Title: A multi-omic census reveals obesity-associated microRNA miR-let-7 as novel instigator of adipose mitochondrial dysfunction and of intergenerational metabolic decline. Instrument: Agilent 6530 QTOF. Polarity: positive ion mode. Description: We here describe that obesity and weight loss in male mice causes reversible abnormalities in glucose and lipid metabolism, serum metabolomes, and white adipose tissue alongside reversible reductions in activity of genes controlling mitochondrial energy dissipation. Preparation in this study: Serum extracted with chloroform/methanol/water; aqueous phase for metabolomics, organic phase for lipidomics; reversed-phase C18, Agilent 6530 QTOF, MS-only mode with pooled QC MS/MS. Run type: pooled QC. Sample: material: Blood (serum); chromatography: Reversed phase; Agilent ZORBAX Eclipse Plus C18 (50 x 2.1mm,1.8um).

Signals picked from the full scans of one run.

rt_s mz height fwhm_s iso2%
57 670.717 1.2e3 3 -
57 446.671 1.2e3 4 -
57 390.710 1.2e3 4 -
57 506.626 1.1e3 2 -
57 272.797 1.0e3 2 -
57 844.589 9.7e2 4 -
57 780.445 8.6e2 4 -
57 846.587 8.6e2 6 -
57 492.651 8.6e2 3 -
57 668.726 8.6e2 3 -
57 672.712 8.5e2 3 -
57 610.759 8.5e2 4 -
57 334.943 8.2e2 2 -
57 343.863 8.0e2 2 -
57 105.193 7.9e2 2 -
57 564.589 7.8e2 5 -
58 256.821 4.2e3 8 -
58 376.928 3.9e3 8 -
58 378.925 3.2e3 8 -
58 127.039 2.6e3 2 -
58 85.030 2.5e3 2 -
58 214.057 2.0e3 3 -
58 97.029 1.9e3 2 -
58 159.076 1.6e3 2 -
58 74.062 1.2e3 2 -
58 84.045 1.2e3 2 -
58 330.752 1.2e3 6 -
58 285.905 1.1e3 3 -
58 552.801 9.7e2 3 -
58 441.074 7.8e2 2 -
58 786.631 7.3e2 4 -
58 862.565 7.2e2 2 -
58 904.547 7.0e2 3 -
58 788.627 6.9e2 3 -
58 145.050 4.0e3 2 -
58 163.061 1.7e3 3 -
58 350.049 1.1e3 3 -
58 428.701 1.0e3 2 -
58 98.986 9.3e2 2 -
58 546.613 8.6e2 3 -
58 270.801 8.4e2 3 -
58 668.715 7.9e2 3 -
58 902.548 7.5e2 4 -
58 612.759 7.5e2 7 -
58 461.781 7.2e2 3 -
58 245.074 3.8e3 4 -
58 320.132 3.6e3 4 -
58 177.133 2.5e3 4 -
58 137.070 2.3e3 4 -
58 374.738 1.8e3 3 -
58 380.930 1.6e3 5 -
58 448.670 9.9e2 6 -
58 434.694 9.6e2 2 -
58 376.730 8.8e2 7 -
59 126.023 1.3e3 8 -
59 125.022 1.3e3 4 -
59 508.820 9.7e2 3 -
59 504.632 8.6e2 5 -
59 864.560 7.8e2 3 -
59 292.199 3.5e3 5 -
59 151.144 3.3e3 2 -
59 200.069 2.6e3 4 -
59 157.096 1.6e3 4 -
59 186.073 1.3e3 4 -
59 76.076 1.1e3 2 -
59 102.090 8.4e2 8 -
59 96.078 6.8e2 4 -
59 83.021 3.7e3 4 -
59 185.040 1.9e3 13 -
59 301.174 1.8e3 3 -
59 263.080 1.5e3 4 -
59 152.027 1.4e3 4 -
59 191.148 1.3e3 2 -
59 253.129 8.7e2 3 -
59 498.836 8.5e2 9 -
59 332.757 6.9e2 3 -
59 392.903 6.8e2 2 -
59 200.859 1.1e3 7 -
59 285.900 7.6e2 2 -
59 225.129 6.8e2 1 -
60 449.079 2.9e3 4 -
60 90.056 2.8e3 6 -
60 493.042 1.7e3 3 -
60 450.074 7.3e2 2 -
60 449.075 2.9e3 4 -
60 176.042 2.6e3 3 -
60 471.058 2.0e3 4 -
60 315.165 1.3e3 3 -
60 515.023 1.3e3 5 -
60 533.278 1.2e3 1 -
60 334.120 8.4e2 3 -
60 212.016 8.3e2 3 -
60 181.019 2.0e3 2 -
60 285.129 1.9e3 3 -
60 276.120 1.7e3 4 -
60 58.066 1.5e3 3 -
60 238.989 1.3e3 2 -
60 158.041 1.0e3 3 -
61 138.053 4.1e3 3 -
61 104.070 3.9e3 3 -
